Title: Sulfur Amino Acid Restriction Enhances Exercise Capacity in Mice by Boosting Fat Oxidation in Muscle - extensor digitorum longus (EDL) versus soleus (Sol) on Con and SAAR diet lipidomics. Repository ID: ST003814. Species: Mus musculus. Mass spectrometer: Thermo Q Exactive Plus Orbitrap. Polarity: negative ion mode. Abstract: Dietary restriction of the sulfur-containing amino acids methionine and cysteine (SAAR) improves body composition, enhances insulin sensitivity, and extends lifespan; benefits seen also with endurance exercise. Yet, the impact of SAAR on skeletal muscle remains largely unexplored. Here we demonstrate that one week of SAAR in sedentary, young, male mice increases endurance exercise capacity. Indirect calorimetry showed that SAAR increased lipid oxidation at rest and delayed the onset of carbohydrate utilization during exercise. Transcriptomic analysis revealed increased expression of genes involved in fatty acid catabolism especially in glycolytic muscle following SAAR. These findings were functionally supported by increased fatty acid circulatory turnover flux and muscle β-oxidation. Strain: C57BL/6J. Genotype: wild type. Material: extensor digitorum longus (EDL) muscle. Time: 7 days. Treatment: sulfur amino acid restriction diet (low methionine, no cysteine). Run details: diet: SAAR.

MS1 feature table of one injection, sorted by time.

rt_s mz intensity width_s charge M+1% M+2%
434 351.129 2.5e4 12 - - -
434 723.981 2.4e4 9 - - -
434 387.275 2.1e4 28 - - -
434 367.176 2.1e4 28 - - -
436 461.159 8.0e4 14 - - -
436 327.197 4.2e4 7 - - -
436 374.291 3.6e4 14 - - -
436 543.162 3.3e4 10 - - -
436 448.046 2.4e4 17 - - -
437 329.213 7.1e4 13 - - -
437 467.244 4.8e4 12 - - -
437 236.137 3.8e4 23 - - -
437 889.611 3.5e4 6 - - -
437 503.247 3.3e4 10 - - -
439 705.410 4.7e4 7 - - -
439 446.049 2.9e4 27 - - -
439 386.164 2.9e4 14 - - -
439 443.302 2.5e4 36 - - -
440 255.080 1.1e5 9 - - -
440 391.177 1.0e5 13 - - -
440 343.249 8.8e4 22 - - -
440 394.152 8.7e4 13 - - -
440 387.158 8.5e4 9 - - -
440 661.384 5.0e4 9 - - -
440 251.202 4.9e4 10 - - -
440 257.077 4.2e4 7 - - -
440 367.132 3.6e4 12 - - -
440 513.343 2.5e4 32 - - -
441 573.331 1.1e5 12 1 30 -
441 617.357 8.3e4 10 - - -
441 369.265 6.9e4 41 - - -
441 475.225 4.1e4 20 - - -
441 425.291 4.0e4 52 - - -
441 345.207 3.6e4 7 - - -
441 511.249 2.7e4 6 - - -
441 415.234 2.1e4 20 - - -
443 293.140 1.1e5 23 - - -
443 357.265 8.4e4 17 - - -
443 450.359 8.3e4 9 1 30 -
443 203.108 5.1e4 26 - - -
443 413.291 4.9e4 39 - - -
443 219.139 4.7e4 27 - - -
443 438.178 4.6e4 14 - - -
443 479.229 4.2e4 13 - - -
443 427.307 4.2e4 43 - - -
443 243.899 4.1e4 181 - - -
443 469.317 3.7e4 54 - - -
443 737.311 3.2e4 6 - - -
443 947.653 2.8e4 7 - - -
443 238.072 2.5e4 17 - - -
443 217.123 2.2e4 20 - - -
444 553.875 9.3e4 16 - - -
444 216.880 7.9e4 177 - - -
444 371.244 6.2e4 70 - - -
444 361.167 5.6e4 14 - - -
444 420.952 5.6e4 13 - - -
444 218.877 4.9e4 174 - - -
444 585.233 4.6e4 10 - - -
444 645.327 3.7e4 7 - - -
444 623.345 3.6e4 10 - - -
444 389.182 2.6e4 76 - - -
444 205.160 2.2e4 10 - - -
446 321.210 9.9e4 13 - - -
446 301.023 9.2e4 7 - - -
446 506.204 8.1e4 12 - - -
446 349.055 5.9e4 7 - - -
446 479.185 5.3e4 14 - - -
446 305.176 4.2e4 42 - - -
446 557.178 4.2e4 16 - - -
446 364.141 3.9e4 16 - - -
446 724.486 3.8e4 64 - - -
446 371.281 3.2e4 55 - - -
446 757.360 3.2e4 10 - - -
446 339.075 3.0e4 6 - - -
446 212.911 2.7e4 17 - - -
446 431.228 2.5e4 19 - - -
446 415.307 2.2e4 10 - - -
446 299.829 2.0e4 9 - - -
446 379.249 1.8e4 13 - - -
447 475.175 8.8e4 14 - - -
447 451.130 3.1e4 9 - - -
447 259.082 2.9e4 193 - - -
447 288.226 2.8e4 28 - - -
447 373.045 2.7e4 10 - - -
447 331.140 2.6e4 102 - - -
447 497.349 2.2e4 25 - - -
449 221.118 1.0e5 19 - - -
449 441.322 4.4e4 36 - - -
449 310.999 4.3e4 12 - - -
449 409.296 3.9e4 23 - - -
449 723.478 2.7e4 12 - - -
449 269.103 2.6e4 82 - - -
449 302.221 2.0e4 28 - - -
449 220.845 2.0e4 13 - - -
450 401.187 1.1e5 9 1 27 -
450 208.098 4.2e4 22 - - -
452 339.254 7.1e4 28 - - -
452 402.323 5.9e4 14 - - -
452 273.207 3.9e4 63 - - -
452 381.265 3.6e4 97 - - -
452 237.114 2.1e4 31 - - -
453 233.118 4.5e4 60 - - -
453 483.333 3.8e4 28 - - -
453 563.304 2.9e4 10 - - -
453 566.279 2.7e4 10 - - -
453 213.016 2.4e4 62 - - -
453 467.338 2.3e4 29 - - -
453 498.171 1.7e4 13 - - -
453 393.227 1.7e4 15 - - -
454 215.165 1.1e5 35 - - -
454 337.185 8.9e4 19 1 22 -
454 355.286 7.2e4 23 - - -
454 335.190 6.9e4 15 - - -
454 321.220 6.6e4 12 - - -
454 277.218 3.8e4 10 - - -
454 231.139 3.4e4 7 - - -
454 343.228 2.6e4 7 - - -
454 383.208 2.2e4 12 - - -
454 266.104 2.1e4 10 - - -
454 466.310 1.9e4 9 - - -
456 543.216 8.2e4 13 1 38 37
456 426.323 4.4e4 38 - - -
456 353.232 3.8e4 35 - - -
456 346.260 3.7e4 9 - - -
456 817.418 3.3e4 9 - - -
456 743.344 2.8e4 7 - - -
456 382.296 2.5e4 16 - - -
457 309.207 8.6e4 58 - - -
457 411.242 6.3e4 13 - - -
457 222.077 6.3e4 28 - - -
457 456.333 5.4e4 9 - - -
457 467.303 4.7e4 13 - - -
457 283.080 3.2e4 25 - - -
457 331.177 2.1e4 77 - - -
457 239.202 1.8e4 37 - - -
459 353.270 6.6e4 26 - - -
459 455.266 4.8e4 38 - - -
459 571.194 4.8e4 13 - - -
459 494.324 4.2e4 10 - - -
459 385.140 4.1e4 13 - - -
459 491.350 4.1e4 9 - - -
459 402.359 4.1e4 10 - - -
459 378.157 3.9e4 10 - - -
459 385.308 3.4e4 9 - - -
459 847.429 3.2e4 10 - - -
459 499.293 3.2e4 19 - - -
459 465.146 3.0e4 15 - - -
459 627.297 2.7e4 9 - - -
459 301.239 2.7e4 36 - - -
459 673.358 2.0e4 6 - - -
459 723.982 1.9e4 37 - - -
459 423.312 1.8e4 12 - - -
460 489.191 9.8e4 15 1 37 -
460 433.216 5.2e4 12 - - -
460 416.375 3.2e4 7 - - -
460 278.148 2.6e4 15 - - -
460 651.377 2.5e4 7 - - -
460 405.288 2.4e4 6 - - -
460 653.197 2.3e4 6 - - -
462 325.376 7.4e4 12 - - -
462 809.391 7.3e4 10 1 55 -
462 371.292 6.6e4 9 - - -
462 397.296 4.5e4 38 - - -
462 229.009 3.4e4 10 - - -
462 410.072 2.3e4 9 - - -
462 374.222 1.7e4 58 - - -
463 407.266 1.0e5 10 1 30 -
463 301.181 4.9e4 13 - - -
463 501.307 3.1e4 16 - - -
463 877.476 2.8e4 9 - - -
463 451.151 2.6e4 7 - - -
463 333.156 2.3e4 77 - - -
463 237.077 2.1e4 194 - - -
463 371.172 2.1e4 7 - - -
463 245.895 1.9e4 13 - - -
463 496.065 1.9e4 9 - - -
465 252.124 3.1e4 25 - - -
465 360.276 2.1e4 9 - - -
465 291.197 2.1e4 40 - - -
465 275.150 2.0e4 15 - - -
465 719.345 2.0e4 18 - - -
465 365.233 1.8e4 20 - - -
465 304.237 1.7e4 13 - - -
465 289.130 1.7e4 28 - - -
466 365.270 4.5e4 35 - - -
466 287.166 2.7e4 35 - - -
466 423.113 2.6e4 158 - - -
466 493.970 2.4e4 7 - - -
468 331.192 9.0e4 12 - - -
468 405.250 4.9e4 12 - - -
468 478.017 2.7e4 7 - - -
468 424.307 2.0e4 6 - - -
469 395.184 1.1e5 9 1 27 -
469 474.023 1.1e5 9 - - -
469 239.068 1.1e5 20 - - -
469 476.020 9.2e4 9 - - -
469 369.301 5.5e4 13 - - -
469 520.385 5.4e4 7 - - -
469 305.212 3.6e4 41 - - -
469 379.248 3.5e4 96 - - -
469 359.185 2.7e4 12 - - -
469 555.323 2.6e4 18 - - -
469 225.186 2.0e4 40 - - -
469 723.479 1.8e4 16 - - -
469 323.151 1.8e4 19 - - -
469 415.234 1.8e4 26 - - -
470 385.296 6.2e4 33 - - -
470 285.244 6.0e4 28 - - -
470 447.116 4.7e4 9 - - -
470 411.312 4.0e4 39 - - -
470 406.310 2.9e4 13 - - -
470 278.176 2.4e4 13 - - -
470 241.072 2.2e4 29 - - -
470 489.277 2.1e4 7 - - -
470 343.140 1.8e4 130 - - -
470 309.244 1.7e4 9 - - -
472 403.196 4.9e4 22 - - -
472 428.338 4.1e4 15 - - -
472 245.191 3.7e4 10 - - -
472 564.352 2.5e4 6 - - -
472 463.234 2.5e4 24 - - -
472 223.020 2.3e4 31 - - -
472 506.049 2.2e4 7 - - -
472 371.317 2.1e4 9 - - -
472 469.354 2.1e4 21 - - -
472 212.911 1.9e4 18 - - -
472 375.166 1.7e4 16 - - -
473 307.195 1.0e5 13 1 17 -
473 513.310 8.7e4 12 - - -
473 303.200 8.3e4 15 - - -
473 503.206 7.8e4 15 1 29 -
473 327.198 7.0e4 7 - - -
473 339.405 5.0e4 9 - - -
473 552.331 4.9e4 10 1 36 -
473 399.312 4.5e4 12 - - -
473 557.338 4.0e4 12 - - -
473 478.354 2.8e4 6 - - -
473 479.162 2.4e4 9 - - -
473 467.081 2.0e4 6 - - -
473 667.213 1.8e4 9 - - -
473 487.307 1.8e4 88 - - -
475 397.159 9.8e4 15 1 25 35
475 424.178 9.2e4 16 1 25 -
475 585.210 3.4e4 13 - - -
475 223.207 2.8e4 9 - - -
475 279.197 2.4e4 50 - - -
475 317.125 1.7e4 129 - - -
476 374.292 3.8e4 12 - - -
476 367.231 2.9e4 27 - - -
476 349.238 2.2e4 29 - - -
476 370.333 2.0e4 7 - - -
478 631.470 1.1e5 10 1 37 -
478 607.425 6.0e4 12 1 35 -
478 731.432 3.3e4 12 1 57 -
478 339.393 3.2e4 10 - - -
478 462.300 2.0e4 12 - - -
478 501.206 1.7e4 127 - - -
479 683.324 9.2e4 10 1 44 -
479 455.338 3.6e4 26 - - -
479 417.322 2.4e4 29 - - -
479 576.300 2.0e4 9 - - -
479 371.208 1.3e4 7 - - -
481 452.294 8.5e4 10 - - -
481 313.275 6.1e4 15 - - -
481 416.318 3.8e4 10 - - -
481 454.291 3.4e4 9 - - -
481 364.286 2.3e4 34 - - -
481 483.369 1.6e4 52 - - -
481 218.007 1.5e4 7 - - -
481 429.214 1.4e4 13 - - -
482 398.327 5.8e4 9 - - -
482 602.347 5.8e4 13 - - -
482 540.351 5.2e4 9 - - -
482 414.359 4.0e4 10 - - -
482 257.240 2.9e4 43 - - -
482 503.323 2.1e4 15 - - -
482 255.103 1.8e4 10 - - -
484 255.364 1.7e4 12 - - -
484 206.906 1.4e4 16 - - -
485 519.297 1.1e5 12 1 31 -
485 341.270 9.9e4 12 1 21 -
485 293.213 9.6e4 27 1 23 -
485 273.092 2.8e4 13 - - -
485 209.082 1.8e4 118 - - -
485 748.487 1.2e4 9 - - -
485 297.280 1.1e4 13 - - -
487 363.222 6.5e4 12 - - -
487 425.328 5.9e4 19 - - -
487 381.301 2.6e4 21 - - -
487 992.536 1.6e4 18 - - -
487 270.252 1.4e4 77 - - -
487 432.051 1.3e4 18 - - -
488 343.285 5.1e4 18 - - -
488 603.369 4.8e4 9 - - -
488 392.258 2.8e4 12 - - -
488 660.350 1.7e4 13 - - -
490 219.855 2.1e4 57 - - -
490 490.995 2.0e4 22 - - -
491 281.213 4.4e4 75 - - -
491 419.051 4.2e4 9 - - -
491 713.508 3.2e4 10 - - -
491 397.333 3.1e4 30 - - -
491 409.022 2.5e4 7 - - -
491 237.114 1.7e4 109 - - -
491 357.156 1.3e4 10 - - -
491 314.169 1.3e4 24 - - -
493 327.198 5.6e4 9 - - -
493 278.148 2.3e4 13 - - -
493 249.186 2.1e4 25 - - -
493 439.273 1.7e4 7 - - -
493 381.247 1.5e4 15 - - -
494 566.368 4.5e4 9 - - -
494 424.344 4.5e4 10 - - -
494 773.392 3.5e4 10 1 54 -
494 316.200 3.2e4 10 - - -
494 489.278 3.0e4 13 - - -
494 440.375 2.6e4 9 - - -
494 329.270 2.3e4 16 - - -
496 325.275 4.3e4 25 - - -
496 552.273 3.0e4 10 - - -
496 685.397 2.8e4 9 - - -
496 236.988 2.6e4 9 - - -
496 309.244 2.2e4 28 - - -
496 363.253 1.8e4 21 - - -
496 320.231 1.3e4 9 - - -
496 247.134 1.1e4 12 - - -
497 325.166 2.6e4 50 - - -
497 638.368 2.6e4 10 - - -
497 395.317 2.5e4 46 - - -
497 339.158 2.5e4 7 - - -
497 234.150 2.0e4 9 - - -
497 461.240 1.6e4 24 - - -
497 439.343 1.5e4 15 - - -
497 205.160 1.5e4 18 - - -
499 803.439 9.3e4 10 1 51 -
499 430.390 3.1e4 12 - - -
499 771.549 2.5e4 10 - - -
499 222.077 1.3e4 13 - - -
499 275.150 1.3e4 19 - - -
500 431.229 2.4e4 68 - - -
500 203.108 1.4e4 48 - - -
500 467.338 1.3e4 18 - - -
500 297.048 1.2e4 19 - - -
501 263.165 7.5e4 24 - - -
501 211.171 3.8e4 38 - - -
501 540.332 2.5e4 7 - - -
501 316.258 2.5e4 18 - - -
501 612.306 2.4e4 7 - - -
501 557.320 2.3e4 6 - - -
501 514.325 2.1e4 122 - - -
501 507.296 1.5e4 12 - - -
503 530.302 6.8e4 9 1 28 30
503 718.353 4.8e4 9 - - -
503 277.166 3.0e4 9 - - -
503 455.266 2.3e4 16 - - -
503 307.228 2.3e4 49 - - -
503 314.115 2.3e4 9 - - -
503 212.911 1.9e4 116 - - -
503 791.381 1.9e4 7 - - -
503 445.245 1.6e4 87 - - -
503 229.072 1.5e4 69 - - -
503 313.203 1.5e4 44 - - -
503 843.595 1.4e4 13 - - -
503 377.232 1.4e4 13 - - -
503 238.072 1.2e4 13 - - -
504 568.119 5.8e4 9 1 46 -
504 524.112 5.0e4 9 - - -
504 365.237 4.7e4 12 - - -
504 521.134 4.3e4 9 - - -
504 541.100 3.5e4 9 - - -
504 507.120 2.9e4 7 - - -
504 542.100 2.4e4 6 - - -
504 487.113 2.3e4 6 - - -
504 413.328 2.0e4 24 - - -
504 725.493 1.6e4 25 - - -
504 208.098 1.4e4 36 - - -
506 501.087 5.1e4 7 - - -
506 435.297 3.4e4 9 - - -
506 411.348 2.2e4 7 - - -
506 665.356 2.2e4 75 - - -
506 427.343 2.0e4 21 - - -
506 445.296 1.6e4 9 - - -
506 403.262 1.6e4 12 - - -
506 527.256 1.5e4 28 - - -
506 497.385 1.2e4 10 - - -
507 329.176 1.1e5 9 1 21 -
507 235.171 9.7e4 12 1 16 -
507 337.275 3.1e4 12 - - -
507 548.417 3.0e4 9 - - -
507 279.124 1.7e4 41 - - -
507 351.255 1.5e4 26 - - -
507 477.342 1.3e4 10 - - -
507 255.364 1.1e4 29 - - -
507 429.213 1.1e4 14 - - -
509 399.276 6.4e4 13 1 28 -
509 341.306 2.7e4 13 - - -
509 307.265 2.2e4 6 - - -
509 354.204 1.3e4 42 - - -
509 490.995 1.2e4 14 - - -
510 426.322 2.9e4 24 - - -
